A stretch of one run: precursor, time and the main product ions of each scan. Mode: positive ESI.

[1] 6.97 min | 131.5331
```text
#1 56.9654 (4)
#2 78.9993 (5)
#3 79.0182 (9)
#4 87.0043 (4)
#5 88.0045 (100)
#6 88.0233 (15)
#7 97.0097 (35)
#8 111.0206 (4)
#9 113.9638 (5)
#10 115.9642 (24)
#11 116.9721 (4)
```

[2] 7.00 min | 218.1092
```text
#1 128.9510 (1)
#2 131.0017 (1)
#3 135.9263 (1)
#4 149.0122 (1)
#5 153.9373 (1)
#6 176.9721 (3)
#7 177.0065 (1)
#8 194.9445 (1)
#9 202.0797 (1)
#10 203.0858 (21)
#11 209.8023 (1)
#12 218.1095 (100)
```

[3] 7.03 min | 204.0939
```text
#1 84.9599 (12)
#2 139.9821 (14)
#3 162.9742 (3)
#4 180.9848 (4)
#5 204.0936 (100)
```

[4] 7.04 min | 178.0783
```text
#1 67.9544 (2)
#2 74.9785 (2)
#3 88.0217 (3)
#4 119.0495 (14)
#5 130.8874 (3)
#6 174.0649 (2)
#7 178.0781 (100)
```

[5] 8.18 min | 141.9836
```text
#1 52.9072 (3)
#2 59.9309 (15)
#3 59.9615 (3)
#4 70.0656 (4)
#5 86.0042 (4)
#6 87.0017 (6)
#7 97.0848 (4)
#8 98.0967 (4)
#9 99.1000 (4)
#10 100.9571 (17)
#11 113.1074 (12)
#12 118.9676 (100)
#13 125.1152 (5)
#14 128.9639 (4)
#15 141.9839 (6)
```

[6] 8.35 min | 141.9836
```text
#1 57.9083 (3)
#2 59.9309 (16)
#3 69.0335 (3)
#4 70.0655 (5)
#5 71.0690 (4)
#6 76.9985 (4)
#7 86.0040 (6)
#8 87.0019 (6)
#9 96.0807 (4)
#10 97.0842 (5)
#11 100.9572 (20)
#12 113.1076 (13)
#13 118.9676 (100)
#14 125.1157 (5)
```

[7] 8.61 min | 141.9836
```text
#1 59.0162 (3)
#2 59.9310 (13)
#3 62.8991 (3)
#4 63.0302 (2)
#5 70.0656 (3)
#6 70.0810 (3)
#7 76.9987 (3)
#8 86.0044 (4)
#9 87.0018 (5)
#10 91.8892 (3)
#11 100.9570 (22)
#12 113.1080 (13)
#13 118.9675 (100)
#14 128.9634 (4)
#15 141.9841 (5)
```

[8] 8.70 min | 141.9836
```text
#1 52.9241 (3)
#2 59.9309 (15)
#3 70.0655 (4)
#4 76.9985 (4)
#5 86.0039 (7)
#6 87.0017 (7)
#7 100.9569 (24)
#8 101.0031 (5)
#9 101.0600 (3)
#10 113.1076 (15)
#11 118.9676 (100)
#12 141.9834 (9)
```

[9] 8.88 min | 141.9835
```text
#1 59.9310 (12)
#2 60.0451 (3)
#3 70.0657 (4)
#4 71.0691 (2)
#5 86.0042 (3)
#6 88.8929 (3)
#7 96.0810 (3)
#8 100.9572 (22)
#9 113.1079 (9)
#10 118.9676 (100)
#11 124.1547 (3)
#12 141.9846 (8)
```

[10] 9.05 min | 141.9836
```text
#1 59.9308 (14)
#2 86.0038 (3)
#3 99.1003 (3)
#4 100.9570 (23)
#5 101.0602 (3)
#6 113.1074 (9)
#7 118.9676 (100)
#8 128.9630 (3)
#9 139.0829 (2)
#10 141.9835 (5)
```

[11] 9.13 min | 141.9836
```text
#1 59.9308 (13)
#2 70.0658 (4)
#3 86.0039 (5)
#4 97.0841 (2)
#5 100.9570 (21)
#6 113.1074 (10)
#7 118.9676 (100)
#8 125.1159 (3)
#9 141.9836 (7)
```

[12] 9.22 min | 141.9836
```text
#1 53.9096 (2)
#2 59.9308 (13)
#3 70.0657 (3)
#4 72.0816 (2)
#5 76.9988 (4)
#6 86.0039 (4)
#7 87.0020 (3)
#8 98.0133 (4)
#9 99.1005 (3)
#10 100.1354 (2)
#11 100.9570 (17)
#12 113.1079 (10)
#13 118.9676 (100)
#14 125.1163 (3)
#15 128.9636 (3)
```

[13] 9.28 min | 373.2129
```text
#1 74.0968 (100)
#2 268.0974 (57)
#3 286.1078 (20)
#4 300.1236 (13)
```

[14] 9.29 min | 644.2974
```text
#1 268.0973 (100)
#2 286.1079 (28)
#3 300.1236 (47)
```

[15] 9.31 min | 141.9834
```text
#1 54.0801 (2)
#2 59.9308 (12)
#3 60.0450 (2)
#4 72.0450 (2)
#5 83.0857 (2)
#6 86.0040 (4)
#7 87.0014 (3)
#8 96.0811 (4)
#9 100.9571 (22)
#10 101.0599 (3)
#11 113.1076 (10)
#12 118.9676 (100)
#13 141.9835 (8)
```

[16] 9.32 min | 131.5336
```text
#1 78.9992 (6)
#2 79.0181 (3)
#3 88.0044 (100)
#4 97.0097 (33)
#5 111.0204 (6)
#6 115.9642 (25)
#7 116.9722 (4)
```

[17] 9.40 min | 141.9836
```text
#1 59.9308 (12)
#2 70.0657 (3)
#3 77.9966 (2)
#4 87.0622 (3)
#5 98.0134 (4)
#6 99.1000 (4)
#7 100.9571 (24)
#8 113.1074 (10)
#9 118.9676 (100)
#10 141.9837 (6)
```

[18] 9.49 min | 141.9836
```text
#1 59.9309 (16)
#2 60.0452 (3)
#3 71.0691 (5)
#4 74.9858 (3)
#5 87.0020 (4)
#6 98.0136 (5)
#7 99.1001 (3)
#8 100.9570 (20)
#9 113.1078 (12)
#10 118.9676 (100)
#11 128.9638 (3)
#12 141.9840 (10)
```

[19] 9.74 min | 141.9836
```text
#1 54.0772 (2)
#2 57.9258 (2)
#3 59.9308 (16)
#4 60.0449 (3)
#5 71.0688 (2)
#6 72.0809 (3)
#7 87.0019 (3)
#8 95.9485 (2)
#9 96.0890 (3)
#10 98.0130 (4)
#11 100.9570 (20)
#12 113.1077 (7)
#13 118.9676 (100)
#14 128.9631 (3)
#15 141.9838 (8)
```

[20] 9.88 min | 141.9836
```text
#1 59.9308 (12)
#2 86.0038 (3)
#3 87.0019 (2)
#4 95.0091 (3)
#5 98.0131 (4)
#6 100.9571 (22)
#7 113.1073 (7)
#8 118.9676 (100)
#9 128.9634 (3)
#10 141.9835 (7)
```

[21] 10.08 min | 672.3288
```text
#1 268.0973 (100)
#2 286.1079 (28)
#3 314.1392 (39)
```

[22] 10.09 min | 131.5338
```text
#1 78.9992 (6)
#2 79.0182 (2)
#3 88.0045 (100)
#4 97.0097 (31)
#5 111.0204 (6)
#6 115.9643 (27)
#7 116.9722 (3)
```

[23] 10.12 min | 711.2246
```text
#1 298.0753 (5)
#2 316.0865 (13)
#3 328.0872 (3)
#4 334.0968 (3)
#5 360.0763 (2)
#6 370.0601 (5)
#7 398.0921 (100)
#8 416.1024 (18)
```

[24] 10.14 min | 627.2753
```text
#1 188.7906 (3)
#2 253.0739 (3)
#3 268.0972 (100)
#4 286.1070 (32)
#5 313.1313 (6)
#6 314.1382 (14)
#7 362.4126 (3)
#8 533.1995 (4)
```

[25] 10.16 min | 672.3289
```text
#1 268.0973 (100)
#2 286.1078 (30)
#3 314.1392 (45)
```

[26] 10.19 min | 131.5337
```text
#1 78.9992 (6)
#2 79.0182 (3)
#3 88.0045 (100)
#4 97.0097 (28)
#5 111.0204 (8)
#6 115.9643 (28)
#7 116.9722 (4)
```

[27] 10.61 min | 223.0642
```text
#1 66.0518 (6)
#2 89.9890 (6)
#3 96.9725 (9)
#4 112.9670 (37)
#5 140.9619 (50)
#6 149.0238 (9)
#7 158.9723 (35)
#8 176.9809 (47)
#9 199.9974 (46)
#10 207.0327 (8)
#11 223.0641 (100)
```

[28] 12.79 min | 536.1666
```text
#1 73.0473 (19)
#2 91.0577 (17)
#3 149.0453 (32)
#4 152.8089 (2)
#5 167.0556 (33)
#6 221.0859 (7)
#7 223.0647 (6)
#8 225.0440 (6)
#9 239.0967 (8)
#10 281.0512 (26)
#11 283.0322 (7)
#12 299.0625 (100)
#13 299.0966 (2)
#14 344.9417 (2)
#15 344.9771 (11)
#16 359.0297 (6)
#17 377.1161 (3)
#18 415.0377 (10)
```

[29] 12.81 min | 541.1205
```text
#1 64.0801 (6)
#2 64.9780 (68)
#3 128.1168 (4)
#4 200.9526 (100)
#5 329.9495 (5)
#6 336.9275 (16)
#7 524.2434 (6)
#8 541.1215 (35)
```

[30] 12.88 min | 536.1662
```text
#1 73.0472 (15)
#2 91.0576 (13)
#3 149.0452 (30)
#4 167.0558 (30)
#5 221.0848 (6)
#6 223.0641 (6)
#7 225.0433 (5)
#8 239.0953 (8)
#9 281.0516 (27)
#10 283.0309 (5)
#11 299.0623 (100)
#12 344.9772 (10)
#13 359.0293 (6)
#14 415.0372 (8)
#15 503.1076 (2)
```

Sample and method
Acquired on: Q Exactive
Run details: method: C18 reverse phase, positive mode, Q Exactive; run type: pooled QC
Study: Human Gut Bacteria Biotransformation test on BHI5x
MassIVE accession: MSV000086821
